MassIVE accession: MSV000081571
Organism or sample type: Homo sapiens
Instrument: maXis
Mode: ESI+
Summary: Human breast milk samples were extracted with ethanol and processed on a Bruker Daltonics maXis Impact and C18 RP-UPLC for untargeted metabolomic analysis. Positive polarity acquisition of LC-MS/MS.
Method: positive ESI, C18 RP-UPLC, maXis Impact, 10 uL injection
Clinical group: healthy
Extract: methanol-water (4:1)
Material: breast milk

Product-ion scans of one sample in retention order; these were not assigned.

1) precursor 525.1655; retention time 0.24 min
127.0402 20
174.0446 33
183.0484 70
184.0477 14
192.0556 42
245.0495 58
255.0683 57
263.0613 41
264.0739 63
265.0722 14
273.0829 19
287.0595 21
305.0721 100
306.0744 26
307.0686 15
345.1036 36
347.0807 33
354.1085 52
355.1036 18
365.0923 50
366.0927 19
383.1020 16

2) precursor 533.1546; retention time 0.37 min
182.0332 10
191.0385 46
200.0434 16
242.0534 4
251.0587 3
261.0269 7
263.0600 22
272.0647 47
279.0356 7
281.0684 26
321.0496 14
323.0835 4
332.0868 7
344.0847 11
353.0927 38
354.0943 4
362.0959 100
363.0581 3
363.0981 9
381.0684 3

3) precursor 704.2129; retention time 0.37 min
145.0495 4
163.0597 12
272.0647 3
325.1129 5
353.0912 4
362.0971 28
365.1053 100
366.1096 6

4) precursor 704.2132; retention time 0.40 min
145.0494 4
163.0601 12
325.1135 5
353.0910 5
362.0965 34
365.1051 100
366.1081 5

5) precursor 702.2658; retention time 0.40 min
127.0393 4
145.0494 16
163.0596 47
164.0628 4
263.0599 4
272.0651 9
281.0706 7
325.1131 20
343.1241 7
353.0904 17
362.0969 100
363.0981 6
365.1057 12

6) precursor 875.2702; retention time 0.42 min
353.0917 4
362.0969 100
363.1004 7
533.1559 11
533.6539 6

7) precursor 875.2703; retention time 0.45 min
353.0920 4
362.0964 100
363.0989 7
533.1561 10
533.6569 4

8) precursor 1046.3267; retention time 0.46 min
163.0611 5
325.1161 4
343.1252 3
362.0960 100
363.0975 9
364.0941 3
365.1061 13
533.1542 41
533.6581 14
534.1594 5

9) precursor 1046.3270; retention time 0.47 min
163.0603 6
325.1138 8
343.1255 5
362.0963 100
363.0998 7
365.1037 14
533.1542 41
533.6567 15
534.1557 6

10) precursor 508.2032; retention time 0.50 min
103.0581 4
120.0806 100
121.0834 10
149.0603 5
166.0865 78
167.0894 7
365.1019 4

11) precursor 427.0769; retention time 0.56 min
134.9949 11
143.0420 8
146.0229 7
147.1423 7
170.9961 27
179.0206 19
181.0850 8
185.0136 13
189.0084 8
194.9989 12
201.0048 22
207.0188 11
213.0060 11
219.0147 12
231.0152 7
237.0306 19
261.0308 74
272.0756 7
279.0397 100
297.0498 22
322.0570 7
427.0742 9

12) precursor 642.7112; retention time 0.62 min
182.0318 5
191.0370 5
225.0341 8
243.0071 8
251.0544 5
272.0670 19
274.0919 9
279.0367 7
281.0332 5
281.0671 12
338.0525 5
351.1014 7
353.0974 22
354.9778 5
361.0757 7
362.0969 100
363.0969 5
365.1042 5
374.1049 10
427.9976 5
492.1216 5
564.1157 6

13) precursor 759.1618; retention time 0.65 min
261.0308 13
279.0356 23
297.0520 6
321.0476 45
322.0592 7
347.9656 8
365.1085 15
387.4633 6
393.0860 9
394.0676 9
414.0522 8
417.0448 29
419.0403 13
435.0592 60
479.0412 6
483.0998 100
484.1015 17
485.5193 6
543.1226 6
573.0901 7
603.1467 33
604.1366 9

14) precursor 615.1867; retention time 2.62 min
136.0803 5
149.0544 5
152.0526 6
182.9359 5
210.9058 7
279.1027 5
280.1083 10
301.0709 19
323.0526 6
337.1046 100
338.1136 16
405.3787 6
413.9870 6
419.9642 5
431.9946 6
449.6520 5
455.9372 7
470.8429 6
502.0683 5
502.5518 5
535.9543 5
551.9266 6

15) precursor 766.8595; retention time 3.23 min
102.0565 46
157.0585 18
175.1193 29
183.1489 85
211.1438 50
272.1356 18
331.1756 23
334.6954 19
339.6870 52
383.1629 16
398.2509 28
404.2041 17
439.2149 16
482.2336 25
512.2952 100
513.2985 40
514.3004 15
555.7615 17
575.9299 34
576.2607 24
668.3908 15
696.3826 29

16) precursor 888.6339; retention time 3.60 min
120.0815 30
129.0997 5
183.1484 27
189.1207 6
191.1145 10
211.1432 39
212.1467 6
219.1131 15
240.1362 10
259.0893 10
286.1760 100
287.1804 12
303.1399 8
348.1580 8
401.2064 6
477.1924 8
565.9935 5
581.5358 5
664.2822 5
696.8975 5
785.1771 7
886.6520 8

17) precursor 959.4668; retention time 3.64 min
143.1163 4
183.1498 31
189.1249 5
197.1281 4
211.1437 24
212.1484 5
286.1765 100
287.1767 9
385.2411 5
858.4069 7
858.6626 4
858.9090 5
859.4073 4

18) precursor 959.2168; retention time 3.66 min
84.0437 7
143.0802 6
169.1326 6
172.1199 6
183.1499 28
211.1434 27
284.1610 10
286.1754 100
287.1772 10
385.2473 13
652.0339 6
764.6422 5
766.8102 6
812.6174 6
826.1782 5
840.4424 6
858.3925 6
858.8926 10
859.3961 8
888.2053 8
940.2413 6
942.4145 7

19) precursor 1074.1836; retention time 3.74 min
168.0704 5
183.1516 24
211.1459 23
286.1756 100
287.1815 9
297.1185 6
385.2526 10
500.3119 6
513.7621 6
806.3584 5
868.7422 5
916.2419 5
937.4869 5
939.7718 5
940.1029 7
940.4200 7
941.1098 6
946.1368 5
979.1102 6
979.4679 8
979.7883 7
980.1167 4

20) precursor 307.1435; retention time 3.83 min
108.0429 3
149.0137 3
155.0385 6
167.0239 5
173.0475 5
191.0585 24
209.0703 100
210.0722 15
214.0845 3
227.0812 24

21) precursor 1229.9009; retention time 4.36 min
126.0528 8
138.0568 32
144.0647 8
168.0672 35
186.0768 23
204.0865 69
205.0879 10
325.1827 13
366.1378 100
367.1450 24
396.2221 8
400.1826 7
512.2003 15
513.2034 7
569.2220 8
679.4053 8
707.4282 7
846.9199 7
887.9593 7
909.9112 6
1140.0264 7
1143.6414 9

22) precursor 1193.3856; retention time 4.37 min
126.0562 7
138.0555 45
168.0651 73
169.0719 6
186.0765 23
197.1312 11
204.0878 93
205.0929 10
264.1112 6
268.1678 10
325.1865 15
366.1378 100
367.1450 19
396.2282 9
407.1591 9
437.2675 6
509.3114 15
667.3727 6
731.2662 6
740.3898 6
807.4816 6
862.4933 10

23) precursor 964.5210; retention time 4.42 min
198.1244 19
217.1302 14
226.1198 100
245.1296 17
328.1683 28
339.2014 50
340.2014 20
341.1411 14
441.2491 14
454.2636 22
507.2238 62
508.2286 22
522.7958 15
569.3481 22
732.3392 17
845.4157 27
849.9504 13
850.4462 17
906.4910 25
906.9855 39
907.5074 14
964.5263 44

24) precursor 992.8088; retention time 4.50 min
136.0760 50
169.1343 99
183.1496 47
197.1294 100
205.1177 75
211.1452 58
230.1139 43
280.1649 83
282.1813 41
298.1772 50
325.1856 66
396.2224 54
426.2350 68
448.2325 49
495.2931 47
572.3271 84
572.8282 48
603.3449 49
608.3783 55
721.4606 48
729.4010 68
862.4739 69

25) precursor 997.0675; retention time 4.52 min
169.1345 100
183.1507 34
197.1287 98
211.1429 36
252.1097 34
280.1685 72
282.1803 36
298.1754 37
325.1863 59
396.2207 37
397.2298 34
426.2353 66
448.2242 44
495.2949 39
572.8307 36
603.3430 50
608.3785 39
691.3455 31
721.4594 33
729.3980 43
862.4738 39
863.4924 34

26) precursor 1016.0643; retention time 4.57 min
136.0785 24
143.1192 34
169.1345 100
183.1491 28
197.1292 69
205.1177 40
230.1137 27
280.1656 25
282.1809 29
298.1749 29
325.1868 86
396.2234 60
415.2508 32
509.3026 40
566.3301 31
572.3305 40
622.3964 24
729.3932 24
862.4812 48
973.2781 32
973.5408 31
973.7736 27

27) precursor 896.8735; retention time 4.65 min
120.0807 20
136.0749 20
169.0984 30
183.1493 59
198.1244 27
211.1430 40
217.1330 21
226.1190 100
227.1048 24
245.1270 34
268.1660 38
282.1812 23
318.1428 28
340.1660 33
367.2326 28
410.2385 32
453.2422 23
465.2086 21
473.2406 29
480.3158 22
566.3323 23
578.3068 22

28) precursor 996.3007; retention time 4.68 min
169.0960 28
183.1486 59
211.1437 43
226.1194 100
227.1050 28
245.1283 35
268.1638 26
282.1805 23
318.1455 28
324.2278 26
340.1586 34
340.1870 26
344.1930 23
367.2342 34
410.2407 40
411.2417 25
453.2422 24
473.2371 35
578.2951 29
677.3973 23
889.5552 26
924.9875 26

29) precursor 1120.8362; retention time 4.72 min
136.0741 27
183.1502 43
198.1235 27
211.1445 51
226.1168 100
245.1320 28
268.1643 31
344.1974 35
367.2332 47
410.2416 34
425.2471 26
437.2140 33
453.2503 26
454.2506 29
465.2144 32
473.2373 41
480.3159 37
566.3332 31
776.4716 34
1037.5399 31
1038.0531 25
1038.5444 25

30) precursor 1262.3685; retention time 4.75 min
169.0978 38
183.1492 36
211.1422 69
226.1191 100
245.1268 37
268.1650 62
282.1832 32
340.1630 51
344.1955 43
367.2327 63
410.2386 79
437.2187 33
453.2432 49
473.2378 43
480.3211 41
566.3237 60
578.2949 41
776.4713 32
973.9946 63
1071.5536 85
1072.0610 91
1072.5624 94

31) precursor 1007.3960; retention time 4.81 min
169.0971 28
183.1492 62
198.1229 22
211.1430 51
226.1183 100
244.1688 21
245.1310 34
268.1643 35
282.1792 26
318.1458 22
340.1608 40
344.1957 29
410.2374 49
453.2429 25
473.2387 65
566.3311 31
578.2955 31
584.3093 28
584.8070 33
677.3953 22
942.5007 33
994.7297 22

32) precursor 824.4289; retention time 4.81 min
110.0722 17
120.0805 16
129.1038 21
136.0743 24
169.0979 22
169.1330 22
183.1511 45
197.1281 19
198.1253 20
200.1033 19
211.1432 37
217.1317 18
226.1196 100
227.1013 30
245.1301 19
261.1309 19
268.1660 25
282.1819 17
318.1436 23
324.2262 19
340.1671 25
473.2425 25

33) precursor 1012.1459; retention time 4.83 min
136.0741 26
183.1487 74
198.1270 20
211.1445 71
217.1351 29
226.1198 100
227.1232 23
244.1663 58
245.1287 23
261.1252 26
282.1793 20
340.1639 39
344.1960 22
367.2307 19
410.2383 32
436.2539 20
437.2204 20
453.2438 32
473.2388 34
578.2990 32
584.3036 23
584.8124 25

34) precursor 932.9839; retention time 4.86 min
136.0765 19
183.1503 27
198.1208 18
211.1434 50
217.1353 19
226.1186 100
227.1026 25
233.1289 27
244.1650 31
245.1282 54
261.1202 24
268.1674 30
318.1462 21
340.1656 46
344.1974 28
367.2381 21
410.2389 29
453.2491 29
473.2433 30
480.3148 26
566.3275 29
584.3066 21

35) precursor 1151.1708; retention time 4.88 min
183.1487 44
211.1427 55
217.1342 38
226.1169 100
244.1649 32
245.1296 40
261.1233 28
268.1644 28
340.1585 27
344.1967 33
410.2409 44
437.2142 25
453.2474 28
465.2133 24
473.2427 40
480.3159 31
566.3254 25
578.2931 32
584.3041 31
584.7995 23
683.3747 23
889.5497 27

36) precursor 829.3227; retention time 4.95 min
86.0993 26
115.0882 15
183.1493 41
198.1224 52
199.1784 18
200.1364 19
204.0887 20
211.1436 72
226.1167 100
227.1227 23
233.1262 20
242.1548 30
245.1279 18
268.1640 19
323.1827 16
327.1632 17
340.1768 16
367.2324 18
453.2481 18
511.2808 15
629.3290 16
667.7958 15

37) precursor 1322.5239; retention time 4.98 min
168.0641 19
183.1499 22
198.1215 19
204.0865 25
211.1413 28
226.1180 100
227.1199 30
245.1282 28
257.1244 21
268.1649 34
323.1701 20
366.1399 17
410.2424 42
422.2430 20
436.2558 43
470.2430 26
473.2354 28
480.3194 21
511.2874 18
566.3222 18
624.3738 26
862.4763 18

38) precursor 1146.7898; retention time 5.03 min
183.1504 56
197.1297 14
198.1240 15
211.1440 37
226.1192 100
227.1199 15
245.1304 13
268.1647 19
323.1706 15
327.1685 17
339.2010 12
410.2375 21
436.2568 22
453.2441 14
470.2407 13
473.2342 12
480.3186 12
511.2885 14
566.3245 14
598.3075 15
624.3654 16
1143.6409 13

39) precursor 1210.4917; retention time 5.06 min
169.0962 22
183.1479 51
211.1441 55
226.1191 100
227.1205 20
245.1274 19
268.1649 16
294.1771 16
309.1585 19
324.2289 16
327.1673 16
340.1664 17
367.2405 21
368.2319 16
410.2380 24
436.2557 37
453.2487 23
511.2876 17
578.2875 16
598.2934 15
624.3677 30
1143.6492 26

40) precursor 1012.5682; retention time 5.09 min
115.0863 12
183.1488 35
198.1231 23
211.1438 30
226.1183 100
227.1204 15
245.1311 9
260.1033 11
323.1711 19
341.1828 29
342.1853 16
354.1763 10
436.2541 22
470.2420 11
511.2870 11
533.3069 9
598.3061 13
624.3763 12
641.3738 10
893.4831 9
905.4894 14
946.5406 10

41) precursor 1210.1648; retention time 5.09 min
183.1477 51
198.1260 31
211.1435 74
226.1182 100
227.1216 20
245.1289 20
268.1717 19
282.1791 29
323.1720 26
339.2009 28
340.1682 18
344.2014 23
367.2366 32
436.2570 46
437.2506 19
438.2386 22
453.2520 21
511.2806 22
572.3365 22
598.3085 33
624.3795 20
625.3712 22

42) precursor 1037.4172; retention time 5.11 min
110.0714 13
169.1332 16
183.1492 42
197.1272 12
198.1254 15
211.1441 64
217.1359 12
226.1184 100
233.1307 12
245.1290 18
323.1734 13
327.1689 11
339.2026 13
340.1649 16
367.2348 12
410.2394 18
436.2508 26
453.2460 17
473.2398 12
507.2311 14
677.3868 12
862.4673 14

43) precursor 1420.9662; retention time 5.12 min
183.1478 33
211.1473 21
226.1191 100
257.1261 27
323.1715 30
327.1671 28
339.2005 19
341.1755 25
388.1665 23
436.2533 50
437.2534 24
470.2422 23
487.2700 17
511.2874 40
512.2953 15
598.3012 19
624.3713 26
697.3634 18
862.4764 20
1059.6179 26
1190.4091 21
1190.6758 17

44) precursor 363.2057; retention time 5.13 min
183.0707 6
201.0792 12
219.0890 17
237.1006 100
238.1028 13
255.1096 10

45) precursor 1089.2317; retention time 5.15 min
183.1495 67
198.1229 20
211.1443 52
226.1189 100
268.1283 56
286.1416 35
309.1571 19
323.1718 36
327.1669 20
354.1765 31
371.2256 21
381.2120 40
399.2245 45
426.2396 19
436.2549 52
453.2447 21
511.2840 29
572.3271 20
598.3053 25
624.3746 21
697.3707 22
862.4765 19

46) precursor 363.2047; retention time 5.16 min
183.0688 7
201.0781 6
219.0919 22
237.1006 100
238.1039 9
255.1105 10

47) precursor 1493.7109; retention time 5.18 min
183.1482 36
198.1233 22
211.1454 16
226.1185 100
227.1217 15
268.1292 52
286.1402 52
323.1712 28
327.1675 17
371.2264 28
381.2108 48
399.2212 49
408.2617 17
436.2542 62
437.2535 15
507.2230 20
511.2865 29
598.2985 16
624.3680 38
1292.7085 19
1293.0411 19
1293.3739 18

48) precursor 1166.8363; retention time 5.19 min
101.0714 23
110.0725 21
183.1477 30
211.1445 49
226.1201 100
226.1541 27
309.1551 26
323.1706 35
327.1642 22
339.2032 24
396.2183 22
436.2502 40
452.2846 29
453.2447 21
470.2380 20
511.2877 21
624.3717 42
626.3826 25
640.3799 21
753.4520 22
947.5256 23
1015.8248 22

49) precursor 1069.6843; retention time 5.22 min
183.1486 63
198.1243 28
211.1424 69
226.1186 100
245.1278 28
257.1241 22
280.1654 22
309.1537 26
323.1715 71
327.1673 41
339.2042 27
354.1740 26
436.2583 44
453.2469 40
470.2400 30
511.2933 24
624.3724 33
640.3790 40
697.3742 25
753.4432 27
862.4748 25
946.5391 25

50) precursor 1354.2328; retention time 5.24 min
169.0961 57
183.1511 56
211.1443 49
226.1187 50
233.1281 50
244.1660 76
268.1652 69
318.1454 45
367.2338 75
410.2414 99
453.2437 68
465.2094 48
473.2396 65
550.2991 52
566.3302 100
578.2951 97
579.2990 45
682.3647 60
776.4619 49
1167.6056 50
1171.6173 75
1172.6204 65

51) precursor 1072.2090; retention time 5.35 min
110.0716 15
115.0893 15
169.1315 19
183.1478 58
198.1257 21
211.1429 45
217.1332 24
226.1188 100
280.1644 15
323.1714 43
342.1762 15
354.1769 30
436.2550 33
448.2346 18
470.2377 15
511.2852 25
533.3173 15
598.2981 29
624.3783 28
625.3739 16
640.3745 19
862.4778 22

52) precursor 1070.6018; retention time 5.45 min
84.0459 14
183.1502 30
198.1239 14
211.1429 32
217.1384 11
226.1177 100
226.1567 10
323.1707 23
354.1755 11
367.2403 11
422.2373 10
436.2557 19
440.2426 14
453.2504 11
507.2253 16
511.2797 13
624.3696 13
640.3821 15
640.8778 16
697.3622 11
729.4070 12
881.5233 10

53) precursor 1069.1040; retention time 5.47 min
86.0965 24
110.0697 22
169.1371 26
183.1488 47
198.1241 21
211.1437 36
226.1180 100
227.1261 27
245.1311 21
323.1764 34
367.2300 20
436.2550 37
484.7822 17
511.2799 20
519.2629 17
565.3011 19
565.3289 18
624.3721 27
641.3840 18
697.3684 22
754.4510 17
946.5286 20

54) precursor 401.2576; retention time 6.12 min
211.1000 14
229.1111 19
247.1214 56
248.1243 5
249.1503 4
265.1318 100
266.1346 12
283.1398 13

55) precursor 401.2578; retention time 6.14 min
211.1009 13
229.1142 12
247.1214 52
248.1275 4
249.1560 8
265.1327 100
266.1377 8
283.1437 10
309.1730 4

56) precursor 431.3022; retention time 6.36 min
109.1005 5
112.0281 58
131.0022 20
149.0130 25
167.0218 47
183.1737 6
185.0335 6
203.1110 33
223.0477 100
224.0572 8
227.0443 6
239.1314 10
257.1447 16
275.1535 39
276.1555 6
293.1640 25
294.1937 13
294.7063 6
311.1839 5
331.1792 46
349.1902 40
350.1977 5

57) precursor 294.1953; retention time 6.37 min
98.9762 5
109.1025 4
112.0287 17
116.9859 5
119.0019 5
121.0397 6
131.0002 45
137.0189 6
149.0109 38
167.0240 71
168.0281 8
201.1835 4
205.0480 6
223.0477 48
239.1341 15
240.1386 7
257.1408 30
257.2066 5
275.1525 100
275.2229 6
276.1581 23
277.1518 5

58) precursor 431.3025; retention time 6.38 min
112.0292 91
118.9996 6
121.0348 12
131.0009 20
149.0123 42
167.0216 59
185.0317 5
203.1104 22
223.0477 100
224.0519 8
239.1318 12
241.0573 7
257.1428 20
275.1572 46
276.1543 12
293.1637 25
294.2000 7
294.6949 6
304.0591 6
331.1783 21
349.1886 42
350.2003 10

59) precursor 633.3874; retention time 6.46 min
216.2387 4
239.1373 8
257.1443 21
275.1534 100
276.1545 19
277.1725 5
293.1622 32
294.1640 9
296.1247 5
301.1638 6
313.1710 14
316.1836 5
326.1856 4
331.1806 34
332.1831 11
333.1779 5
349.1926 9
359.1768 44
360.1792 5
377.1849 41
378.1872 5
495.3358 4

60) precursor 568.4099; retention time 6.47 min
112.0284 3
203.1108 15
223.0494 8
293.1646 3
294.1938 18
294.6957 7
297.2036 100
298.2072 5
331.1791 7
349.1875 5

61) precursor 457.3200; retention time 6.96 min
239.1320 13
257.1427 22
275.1531 100
276.1562 14
277.1861 6
293.1636 47
294.1672 5
311.1741 6

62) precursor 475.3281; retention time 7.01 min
239.1318 9
257.1423 27
258.1457 4
275.1529 100
276.1581 9
277.1578 3
293.1642 41
457.3198 4

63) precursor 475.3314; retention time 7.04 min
239.1328 16
257.1429 14
258.1433 4
275.1521 100
276.1545 10
293.1661 38
294.1640 7
311.1724 7
